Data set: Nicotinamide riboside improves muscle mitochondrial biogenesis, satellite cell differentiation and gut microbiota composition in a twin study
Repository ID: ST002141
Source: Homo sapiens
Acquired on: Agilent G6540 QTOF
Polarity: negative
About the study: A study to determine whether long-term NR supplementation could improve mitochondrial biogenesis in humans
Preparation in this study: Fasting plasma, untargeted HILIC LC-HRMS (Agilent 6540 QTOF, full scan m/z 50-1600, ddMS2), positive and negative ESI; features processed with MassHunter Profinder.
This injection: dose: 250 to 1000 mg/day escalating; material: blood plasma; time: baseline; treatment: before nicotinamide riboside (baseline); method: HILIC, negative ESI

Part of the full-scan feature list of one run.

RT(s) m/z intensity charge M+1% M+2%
5 640.994 9.3e2 - - -
7 228.992 1.1e3 - - -
7 628.997 1.0e3 - - -
7 740.993 8.3e2 - - -
7 420.995 1.1e3 - - -
8 226.994 1.2e3 - - -
8 306.999 1.1e3 - - -
8 641.003 9.1e2 - - -
8 877.002 8.0e2 - - -
8 609.011 7.4e2 - - -
9 414.997 1.1e3 - - -
9 838.999 7.8e2 - - -
9 566.994 8.7e2 - - -
10 442.996 1.0e3 - - -
10 581.002 9.7e2 - - -
10 479.003 9.5e2 - - -
10 736.993 8.9e2 - - -
10 600.989 8.9e2 - - -
10 630.993 8.5e2 - - -
10 474.995 9.6e2 - - -
10 673.005 7.9e2 - - -
10 773.006 7.8e2 - - -
11 388.993 1.2e3 - - -
11 370.993 8.8e2 - - -
11 330.991 8.1e2 - - -
12 418.998 1.1e3 - - -
12 492.996 1.0e3 - - -
12 548.992 9.2e2 - - -
12 601.004 8.7e2 - - -
12 342.998 8.3e2 - - -
12 798.997 7.8e2 - - -
12 879.009 7.6e2 - - -
12 334.992 1.0e3 - - -
12 805.007 9.5e2 - - -
12 411.001 8.9e2 - - -
12 727.001 8.2e2 - - -
13 542.996 1.0e3 - - -
13 113.989 9.0e2 - - -
13 430.995 1.1e3 - - -
13 817.010 8.6e2 - - -
13 755.005 8.1e2 - - -
14 342.990 1.0e3 - - -
14 286.989 9.6e2 - - -
14 322.995 9.3e2 - - -
14 611.004 8.8e2 - - -
14 240.991 7.7e2 - - -
14 246.999 7.4e2 - - -
15 288.993 1.0e3 - - -
15 400.991 1.0e3 - - -
15 250.990 8.9e2 - - -
15 718.998 1.1e3 - - -
15 372.992 1.1e3 - - -
15 654.997 1.1e3 - - -
15 312.994 9.0e2 - - -
15 320.996 8.9e2 - - -
16 448.994 9.3e2 - - -
16 620.990 7.8e2 - - -
16 889.002 7.4e2 - - -
17 340.998 1.1e3 - - -
17 410.988 8.8e2 - - -
17 570.993 8.5e2 - - -
17 505.003 9.5e2 - - -
17 881.010 7.7e2 - - -
17 754.995 7.4e2 - - -
18 444.992 1.1e3 - - -
18 339.000 9.6e2 - - -
18 630.999 8.8e2 - - -
18 629.007 8.7e2 - - -
18 899.004 7.9e2 - - -
18 821.002 7.5e2 - - -
18 486.993 1.1e3 - - -
18 815.000 7.4e2 - - -
19 292.987 1.0e3 - - -
19 683.002 8.9e2 1 54 -
19 738.996 8.2e2 - - -
19 871.001 7.4e2 - - -
20 582.995 1.1e3 - - -
20 915.017 7.9e2 - - -
20 933.006 7.7e2 - - -
21 392.988 1.1e3 - - -
21 516.990 1.0e3 - - -
21 280.985 1.0e3 - - -
21 398.995 9.3e2 - - -
21 711.000 9.1e2 - - -
21 456.991 8.5e2 - - -
21 1065.013 7.5e2 - - -
21 278.987 8.1e2 - - -
21 953.006 7.7e2 - - -
22 352.989 1.1e3 - - -
22 543.003 8.4e2 - - -
23 330.998 8.3e2 - - -
23 348.992 9.7e2 - - -
23 778.995 9.3e2 - - -
23 709.010 8.7e2 - - -
24 310.994 9.4e2 - - -
25 292.990 1.1e3 - - -
26 714.998 1.1e3 - - -
26 683.007 1.1e3 - - -
26 755.005 1.1e3 - - -
26 855.007 9.7e2 - - -
